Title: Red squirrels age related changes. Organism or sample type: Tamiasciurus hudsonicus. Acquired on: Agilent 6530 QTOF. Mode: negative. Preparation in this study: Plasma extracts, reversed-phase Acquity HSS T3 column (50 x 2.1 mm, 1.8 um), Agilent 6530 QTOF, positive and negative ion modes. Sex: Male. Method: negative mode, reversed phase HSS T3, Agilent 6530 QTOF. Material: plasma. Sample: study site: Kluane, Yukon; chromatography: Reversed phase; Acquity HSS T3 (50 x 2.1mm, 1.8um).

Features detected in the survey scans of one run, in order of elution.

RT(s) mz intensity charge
1313 882.543 1.6e3 1
1313 991.578 5.5e3 1
1313 291.197 2.4e3 -
1313 345.207 2.0e3 -
1313 455.247 1.7e3 -
1313 467.306 1.6e3 -
1314 449.153 4.2e3 1
1314 411.070 2.6e3 -
1314 542.250 2.4e3 -
1314 465.296 2.3e3 -
1314 896.523 5.7e3 1
1314 331.205 4.7e3 1
1314 709.156 4.3e3 1
1314 962.504 2.0e3 1
1314 807.505 1.8e3 1
1314 739.413 1.4e3 1
1315 743.273 5.7e3 1
1315 852.470 4.5e3 1
1315 506.129 3.4e3 -
1315 269.212 3.0e3 -
1315 875.466 1.5e3 -
1315 496.101 8.5e3 1
1315 73.030 7.1e3 -
1315 513.175 4.9e3 1
1315 380.205 4.7e3 -
1315 507.150 3.7e3 -
1315 531.135 3.0e3 1
1315 475.134 2.5e3 -
1315 845.377 2.4e3 -
1315 838.341 2.4e3 1
1315 538.051 2.2e3 -
1315 697.432 2.1e3 -
1315 503.141 1.9e3 -
1315 835.354 1.9e3 -
1315 525.133 1.8e3 -
1315 492.149 1.7e3 -
1315 575.149 1.5e3 -
1316 357.264 6.1e3 1
1316 517.113 2.1e3 -
1316 749.434 2.0e3 -
